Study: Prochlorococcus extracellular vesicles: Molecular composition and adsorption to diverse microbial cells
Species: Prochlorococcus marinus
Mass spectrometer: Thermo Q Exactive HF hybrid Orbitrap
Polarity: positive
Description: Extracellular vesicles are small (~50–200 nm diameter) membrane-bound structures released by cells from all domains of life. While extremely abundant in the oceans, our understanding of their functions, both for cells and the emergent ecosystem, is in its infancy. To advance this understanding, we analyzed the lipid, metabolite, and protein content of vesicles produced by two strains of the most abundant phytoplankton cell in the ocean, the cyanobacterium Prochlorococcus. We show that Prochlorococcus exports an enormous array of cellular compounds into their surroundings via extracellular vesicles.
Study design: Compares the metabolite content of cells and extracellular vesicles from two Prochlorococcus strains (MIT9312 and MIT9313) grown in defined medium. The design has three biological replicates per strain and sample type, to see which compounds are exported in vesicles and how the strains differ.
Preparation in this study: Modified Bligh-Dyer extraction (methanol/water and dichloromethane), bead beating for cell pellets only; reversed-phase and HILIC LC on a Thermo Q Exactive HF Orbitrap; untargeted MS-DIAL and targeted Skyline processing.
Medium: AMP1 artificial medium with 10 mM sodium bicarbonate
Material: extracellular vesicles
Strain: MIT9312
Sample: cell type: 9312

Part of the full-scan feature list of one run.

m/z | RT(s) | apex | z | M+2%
91.030 | 325 | 4.9e4 | - | -
232.119 | 327 | 4.5e4 | - | -
105.066 | 327 | 4.0e4 | - | -
288.944 | 328 | 1.2e5 | - | -
124.041 | 332 | 5.5e4 | - | -
324.077 | 332 | 3.8e4 | - | -
335.978 | 333 | 1.5e5 | - | -
156.113 | 333 | 4.1e4 | - | -
115.051 | 333 | 3.8e4 | - | -
383.218 | 334 | 4.3e4 | - | -
123.941 | 335 | 4.4e4 | - | -
215.125 | 336 | 7.6e4 | - | -
184.920 | 336 | 7.6e4 | - | -
399.251 | 336 | 3.9e4 | - | -
220.170 | 337 | 8.6e4 | - | -
290.884 | 337 | 6.4e4 | - | -
137.107 | 337 | 4.2e4 | - | -
172.206 | 337 | 4.2e4 | - | -
724.506 | 338 | 4.7e4 | - | -
94.930 | 340 | 4.2e4 | - | -
213.196 | 343 | 6.6e4 | - | -
167.118 | 343 | 5.7e4 | - | -
304.285 | 343 | 4.6e4 | - | -
353.353 | 343 | 4.4e4 | - | -
194.128 | 343 | 4.2e4 | - | -
120.081 | 349 | 7.4e4 | - | -
494.042 | 349 | 4.0e4 | - | -
292.876 | 349 | 3.8e4 | - | -
143.120 | 350 | 1.4e5 | - | -
680.480 | 350 | 3.9e4 | - | -
313.996 | 351 | 4.7e5 | - | -
452.147 | 351 | 1.8e5 | - | -
373.093 | 351 | 1.6e5 | - | -
237.233 | 351 | 9.5e4 | - | -
354.337 | 351 | 9.2e4 | - | -
169.072 | 351 | 7.1e4 | - | -
223.180 | 351 | 7.0e4 | - | -
273.167 | 351 | 7.0e4 | - | -
555.318 | 351 | 6.0e4 | - | -
293.018 | 351 | 5.3e4 | - | -
256.133 | 351 | 4.2e4 | - | -
305.157 | 351 | 4.1e4 | - | -
227.139 | 351 | 3.9e4 | - | -
663.453 | 351 | 3.8e4 | - | -
377.004 | 352 | 8.0e4 | - | -
352.321 | 352 | 5.8e4 | - | -
506.040 | 352 | 5.1e4 | - | -
223.217 | 352 | 4.0e4 | - | -
282.030 | 352 | 3.8e4 | - | -
166.086 | 354 | 8.5e4 | - | -
105.066 | 355 | 3.9e4 | - | -
404.032 | 358 | 5.3e4 | - | -
383.218 | 358 | 4.2e4 | - | -
188.958 | 359 | 4.9e4 | - | -
151.035 | 360 | 4.5e4 | - | -
174.137 | 362 | 3.4e5 | - | -
128.131 | 362 | 1.7e5 | - | -
216.123 | 362 | 1.2e5 | - | -
313.044 | 362 | 5.3e4 | - | -
194.128 | 362 | 4.7e4 | - | -
127.125 | 362 | 4.5e4 | - | -
124.041 | 363 | 6.1e4 | - | -
101.116 | 363 | 4.6e4 | - | -
116.107 | 366 | 2.3e5 | - | -
244.191 | 367 | 7.6e4 | - | -
375.049 | 367 | 4.2e4 | - | -
724.507 | 367 | 3.9e4 | - | -
463.163 | 368 | 4.4e4 | - | -
420.332 | 368 | 4.3e4 | - | -
91.051 | 368 | 4.2e4 | - | -
231.186 | 368 | 3.9e4 | - | -
144.081 | 369 | 5.6e4 | - | -
123.941 | 369 | 4.2e4 | - | -
305.157 | 369 | 3.8e4 | - | -
143.120 | 370 | 1.1e5 | - | -
172.976 | 370 | 7.8e4 | - | -
332.186 | 371 | 5.0e4 | - | -
124.041 | 372 | 5.7e4 | - | -
140.057 | 372 | 4.0e4 | - | -
111.075 | 375 | 5.0e4 | - | -
84.081 | 375 | 3.8e4 | - | -
87.092 | 376 | 2.1e5 | - | -
201.160 | 376 | 6.1e4 | - | -
124.041 | 376 | 4.8e4 | - | -
91.095 | 379 | 4.3e4 | - | -
133.076 | 380 | 3.8e4 | - | -
98.097 | 381 | 2.6e5 | - | -
212.033 | 381 | 6.2e4 | - | -
264.159 | 381 | 3.9e4 | - | -
245.201 | 382 | 1.3e5 | - | -
407.374 | 382 | 4.2e4 | - | -
244.001 | 382 | 3.8e4 | - | -
105.043 | 383 | 2.5e5 | - | -
238.191 | 383 | 5.7e4 | - | -
181.134 | 383 | 4.5e4 | - | -
91.051 | 383 | 4.0e4 | - | -
279.019 | 383 | 4.0e4 | - | -
168.069 | 384 | 5.2e5 | - | -
88.051 | 384 | 3.9e5 | - | -
139.123 | 384 | 2.5e5 | - | -
